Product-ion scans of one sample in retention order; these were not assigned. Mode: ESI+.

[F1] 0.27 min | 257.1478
strong (>30%): 140.0693 257.1467
medium (5-30%): 112.8944
weak (<5%): 141.0734 142.9481

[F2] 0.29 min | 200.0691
strong (>30%): 200.0685
medium (5-30%): 113.0057 122.0578 139.0822 140.0668 140.9967 142.0696 142.9958 155.0862 164.1044 164.9316 173.0494 185.1671
weak (<5%): 177.0153

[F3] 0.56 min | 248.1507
strong (>30%): 85.0298 248.1483
medium (5-30%): 105.0563 127.0373 130.0517 132.1034 145.0505 146.9951 148.1526 157.0351 158.0261 162.0237 174.9915 176.9824 177.0307 178.0377 185.1367 193.0009 200.0078 201.1296 203.0235 203.0429 237.0226

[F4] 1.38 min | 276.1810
strong (>30%): 276.1819
medium (5-30%): 85.0275 86.0990 97.0650 129.1026 130.9985 132.0138 134.9739 137.0066 144.0987 149.0249 159.0286 169.9558 183.0851 186.1273 190.0077 204.1255 214.1472 215.0703 242.1431 246.9790 247.7666 249.1308 249.9867 271.8325 274.1617
weak (<5%): 120.0813 136.0773 205.0350 210.1128 217.0301 247.0536

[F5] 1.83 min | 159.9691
strong (>30%): 76.0398 84.9587 85.0600 118.0661 131.0715 132.0801 140.0464 146.0748 159.9705
medium (5-30%): 90.9513 91.9820 95.0019 113.9667 115.9805 128.9512 131.9766 133.0812 135.9421 141.9595 142.0526

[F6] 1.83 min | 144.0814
strong (>30%): 144.0804
medium (5-30%): 83.0872 86.0916 88.1161 99.0448 115.8466 117.0440 118.0657 120.0271 122.0158 142.0572

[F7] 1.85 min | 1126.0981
strong (>30%): 188.0709 205.0984
medium (5-30%): 146.0609 189.0778 206.1039 922.0056
weak (<5%): 923.0005

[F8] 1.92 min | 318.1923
strong (>30%): 318.1895
medium (5-30%): 85.0200 86.0990 98.0621 101.0219 105.0352 110.9818 115.0668 143.0931 157.0744 160.0084 167.9909 195.0097 216.9798 229.2080 239.0470 247.0821 263.0333 274.9520 279.0617 284.0369
weak (<5%): 285.0497

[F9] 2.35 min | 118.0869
strong (>30%): 118.0884

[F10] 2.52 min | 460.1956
strong (>30%): 180.0888 313.1440 460.2020
medium (5-30%): 87.0564 133.0590 136.0630 140.0636 149.0077 154.0712 166.0741 166.1054 194.1016 201.1125 224.0336 230.0874 257.0407 257.1535 297.9953 306.0299 309.0912 314.1505 318.0145 326.1736 331.1261 348.1369 368.2240 368.9753 374.1361 400.9388 411.2418 413.2550 426.1767 454.4974 457.7842 458.1064 458.2615

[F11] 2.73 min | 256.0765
strong (>30%): 112.0509
medium (5-30%): 112.0129 113.0545 120.0826 141.9574 145.0280 147.0326 163.0090 166.0808 167.0230 184.9872 196.0529 217.9527 222.1007 232.0754 233.0063 237.0618 239.1534 240.1591 247.0510 250.9506 252.1377 254.2522
weak (<5%): 212.0925

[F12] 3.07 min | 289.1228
strong (>30%): 112.1136 132.0114 158.1168 289.1220
medium (5-30%): 86.0920 86.1048 87.1018 102.0562 110.0748 130.1203 131.9955 138.0154 148.0463 155.0836 159.1203 162.0524 177.9852 196.0063 211.0296 214.0703 226.0809 234.0663 243.1221 244.1612 250.9824 251.9659 260.2018 287.1981
weak (<5%): 130.0844 229.1207 242.0502 275.2552 283.9162 287.2622

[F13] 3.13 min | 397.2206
strong (>30%): 86.0981 120.0830 397.2175
medium (5-30%): 110.0700 115.0831 116.0703 129.0996 130.1050 131.0014 159.0797 164.0689 173.1283 200.0696 206.9858 213.1579 217.0791 226.1152 248.0709 253.1425 256.0026 269.1217 287.0781 298.1549 315.1742 316.9615 320.7580 337.1058 339.2044 353.1976 360.0719 370.3873 379.1054 379.2106 394.7277

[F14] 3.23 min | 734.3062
strong (>30%): 129.1070 362.1396 734.3064
medium (5-30%): 185.0943 199.9557 226.1181 227.0638 244.1333 279.1459 281.1021 292.1063 298.1458 323.1616 330.1716 369.1155 465.1851 527.1455 551.1298 555.0986 600.1732 600.2606 620.6632 625.2235 657.6724 658.8119 665.7891 673.0476 687.3521 694.5427 706.3665 717.2738 723.3401 724.8181 730.8631 731.8206 732.3260

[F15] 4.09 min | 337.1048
strong (>30%): 337.1039
medium (5-30%): 86.0964 110.0684 126.0977 129.1068 132.0641 132.0779 136.0615 137.0469 158.0588 162.0610 164.1151 184.0287 184.1423 190.0478 196.1142 199.0862 221.0284 226.1574 227.0341 234.1244 236.1011 239.0485 243.1146 272.8611 279.0041 279.1357 284.0773 294.1425 297.0663 303.2112 307.2328 308.1443 311.0388 317.0348 326.0451

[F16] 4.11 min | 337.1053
strong (>30%): 120.0821 337.1044
medium (5-30%): 113.0751 127.0871 134.9984 156.0934 157.1226 158.9961 172.9055 175.0921 177.1059 178.0073 182.9544 192.0844 194.1313 201.1164 210.1329 219.0006 226.0571 252.0702 263.0107 267.1095 275.1072 296.1480 307.1145 335.1399 335.1740

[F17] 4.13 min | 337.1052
strong (>30%): 337.1049
medium (5-30%): 84.0823 86.0984 126.9691 132.1037 134.0840 167.1387 174.9332 177.0089 187.0969 189.0292 192.9029 200.1054 205.0983 208.9401 211.1432 216.9662 233.0747 253.1679 266.0670 273.1322 276.0563 277.1165 285.1494 295.8646 301.0640 301.1403 301.1636 301.2722 313.7160 315.0131 318.1099 327.9744 333.1474 334.9963 335.1771

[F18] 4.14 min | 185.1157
strong (>30%): 185.1148
medium (5-30%): 113.9690 117.9807 134.0996 145.0348 153.0447 179.0635

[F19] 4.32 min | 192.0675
strong (>30%): 146.0598 174.0547 192.0676
medium (5-30%): 120.0757 128.0297 128.0462 128.0654 132.0439 134.9740 135.0419 147.0627 150.0547 164.9853 167.0258 167.9782 186.0041

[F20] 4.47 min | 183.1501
strong (>30%): 156.1391 183.1483
medium (5-30%): 97.9669 138.9227 139.1158 140.9601 141.9672 144.1088 146.9974 149.0267 158.9736 159.9678 178.0336
weak (<5%): 177.9844

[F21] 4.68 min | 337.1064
strong (>30%): 337.1089
medium (5-30%): 128.9936 133.0638 149.0101 168.1033 195.9940 202.0579 209.0173 229.0890 243.0969 247.1299 249.0519 255.0419 263.1375 265.0598 272.8692 278.1697 285.1180 303.2255 315.1219 317.1112 319.2092 321.2041 335.1100 335.1540

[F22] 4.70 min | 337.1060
strong (>30%): 337.1054
medium (5-30%): 127.0377 134.0068 196.0658 215.0608 220.9671 226.2065 256.0607 285.0280 290.1174 315.0507 316.9974 317.0406 318.9691 335.0345
weak (<5%): 113.0176 216.9831 335.1530

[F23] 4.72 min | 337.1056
strong (>30%): 337.1052
medium (5-30%): 100.9856 110.0706 112.0785 118.0758 128.0722 136.0013 139.0607 144.1046 146.0634 147.0672 164.0325 201.0371 223.1379 228.0437 242.0198 243.0215 248.9925 253.0130 263.0867 265.0882 274.8793 281.1154 283.0878 289.3249 295.1952 307.0952 320.1548 322.1606 326.0599 331.2220
weak (<5%): 319.1642 335.1606

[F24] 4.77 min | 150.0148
strong (>30%): 150.0157
medium (5-30%): 89.0603 99.0016 119.0159 122.0089 128.0237

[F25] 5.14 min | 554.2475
strong (>30%): 536.2325 554.2450
medium (5-30%): 331.6559 418.1865 434.7027 500.2142 518.2241 537.1959 537.2446 538.2762 538.4967
weak (<5%): 120.0630 125.0980 131.9571 159.0811 204.9737 227.0855 237.1221 238.0528 265.1747 292.0456 310.0681 350.2130 355.1802 382.1158 391.2252 416.3371 476.5556 488.1956 496.1941 502.2436 508.7545 510.2307 517.2245 520.2015 552.2762

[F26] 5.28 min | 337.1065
strong (>30%): 83.0873 88.0219 119.0899 179.1449 181.1608 184.0692 186.0080 187.0638 189.9483 195.0995 207.0837 215.0242 227.1488 238.1426 241.0688 243.0555 244.0606 244.1580 245.0163 252.9842 260.8769 262.9772 279.0504 280.0807 287.0930 291.0806 291.2289 293.7884 295.0906 299.0220 308.7582 318.2006 325.1558 331.2176 334.8494 335.2141

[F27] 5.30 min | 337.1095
strong (>30%): 337.1053
medium (5-30%): 139.9867 157.1005 183.0150 187.1178 206.1659 218.8779 225.1624 226.0661 227.9652 240.0678 264.9953 266.0732 271.0588 287.0846 290.8982 305.6786 309.0899 310.0339 321.1749 335.2098
weak (<5%): 148.0240 153.1019 173.0899 246.9200 247.0689 263.0106 265.0215 308.0841 322.1155 331.2185

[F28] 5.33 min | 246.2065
strong (>30%): 134.0805 246.2065
medium (5-30%): 75.0609 92.0605 108.9717 111.0286 132.9536 135.0062 142.1055 151.1172 157.0669 163.0235 166.0899 166.1274 175.0053 202.0999 211.0694 215.0357 222.9593 229.1405 231.0462
weak (<5%): 154.1255

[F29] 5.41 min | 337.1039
strong (>30%): 337.1031
medium (5-30%): 99.9852 120.0877 131.0796 132.0141 157.9857 175.1466 178.1563 180.0670 188.1387 189.1664 195.1142 199.1088 206.1672 219.0811 245.9208 250.0961 252.0984 253.9927 256.9351 265.9427 281.0680 287.1150 289.0028 292.1073 299.2007 300.2004 301.0389 309.0971 317.2118 319.0557 319.2829 327.1132 334.9669 335.1855 335.2171

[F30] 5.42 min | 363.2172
strong (>30%): 363.2149
medium (5-30%): 86.0330 97.0681 121.0612 123.0862 131.0904 145.0657 146.0573 151.1142 159.1202 163.1133 189.1171 203.1198 204.8817 220.0023 267.1700 274.9655 277.1085 281.1939 282.1349 295.0237 295.1757 305.1465 309.2036 310.1915 312.0056 317.2292 321.0810 324.8035 327.1852 328.2088 341.2353 345.2144 361.0674 361.1093 361.2100

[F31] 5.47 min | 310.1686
strong (>30%): 138.0235
medium (5-30%): 80.9475 95.0096 119.0679 120.0115 144.0815 172.0383 178.0277 183.0180 198.0414 201.0168 221.1230 228.9992 237.0372 237.1121 239.0441 241.0229 255.0400 262.1648 265.0715 272.0163 279.2460 287.1426 299.0449 299.1345 300.0325
weak (<5%): 125.0588 228.9077 238.0334 294.1638 308.2074

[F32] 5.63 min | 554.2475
strong (>30%): 554.2495
medium (5-30%): 129.1015 348.0900 379.3285 484.2431 500.2170 501.2151 513.0315 518.2242 536.2269 538.2854 539.3044 552.3463
weak (<5%): 104.1104 115.0908 120.0799 197.1258 215.1378 255.0561 270.2003 295.2029 304.9215 319.9707 327.1295 336.1379 338.2055 355.9351 418.2470 444.1488 494.2896 501.3293 506.4776 510.3366 533.0336 536.2964 551.1077

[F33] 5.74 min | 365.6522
strong (>30%): 275.1285 305.1410
medium (5-30%): 111.0458 121.0667 125.1311 166.0956 171.0016 172.0786 194.1157 212.2588 215.1148 217.0733 235.1232 236.1184 238.1164 242.2013 243.0210 245.1154 261.0308 264.1086 264.1346 265.1131 273.1380 276.1355 281.9718 285.9832 291.0977 294.9331 298.0059 305.0338 308.0879 311.0746 317.0805 321.0028 324.1503 336.9058

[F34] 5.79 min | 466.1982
strong (>30%): 466.1992
medium (5-30%): 83.0776 126.0536 213.1116 259.1056 271.1208 275.1133 281.1286 285.1207 287.2006 301.1340 304.1336 305.1208 311.0015 315.1199 318.1733 319.1301 331.1320 333.0713 344.1305 348.1796 361.0338 375.1555 389.1697 389.9598 392.1554 393.1791 404.1595 406.1784 407.1784 408.9733 423.2111 448.1837 449.1706 451.1827 464.2244

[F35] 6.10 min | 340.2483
strong (>30%): 340.2491
medium (5-30%): 85.0304 97.0316 125.0056 126.0567 137.0968 149.0117 149.0954 161.1327 169.0737 171.0822 191.1628 193.0066 221.0331 223.1279 229.9594 233.1929 235.0736 260.9848 261.9852 281.1741 282.3057 287.1854 306.1627 316.0471 317.8534 322.9714 338.1173 338.1807
weak (<5%): 210.9645 269.1601 306.8253 338.4123

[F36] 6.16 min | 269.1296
strong (>30%): 254.1064 269.1270
medium (5-30%): 130.0663 155.1463 156.0779 172.1144 173.1096 176.1468 180.0842 184.0896 194.9825 196.0745 197.1025 197.9519 207.0901 209.0822 211.0909 225.1040 226.1136 227.1137 239.0908 240.1215 241.1310 253.0916
weak (<5%): 127.0355 196.1173 198.0506 198.0862 199.0902 212.0934 212.1360 225.1376 252.0821 255.1113

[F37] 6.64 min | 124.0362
strong (>30%): 120.0273

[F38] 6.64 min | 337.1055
strong (>30%): 337.1062
medium (5-30%): 95.0890 111.0828 119.0846 131.0886 152.9815 157.1246 169.0854 185.0265 187.1105 213.1146 215.9401 224.1029 234.1607 253.1996 254.0924 261.2170 265.9687 269.0465 283.1710 287.0385 293.8869 294.0305 294.0988 299.2130 301.2159 318.1740 319.1895 321.2366 335.0578

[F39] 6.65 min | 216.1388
strong (>30%): 216.1414
medium (5-30%): 133.9749 144.0819 158.0988 165.0299 172.0800 187.1003
weak (<5%): 84.9602 98.9757 109.0643 120.0428 130.0650 135.1170 149.0161 151.0134 165.0053 166.0172 172.0231 173.0781 181.0899 188.1038 191.8889 192.0093 193.9246 211.0059

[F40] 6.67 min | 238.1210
strong (>30%): 238.1242
medium (5-30%): 140.8645 149.0134 183.0757 183.1080 196.0872 205.0998 214.0143 220.9964 222.1033 227.0468

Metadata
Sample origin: Mus musculus
Acquired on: maXis
Preparation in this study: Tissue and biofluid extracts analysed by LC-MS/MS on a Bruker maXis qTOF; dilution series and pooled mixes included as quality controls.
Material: placenta
Treatment: saline, Streptococcus
Project: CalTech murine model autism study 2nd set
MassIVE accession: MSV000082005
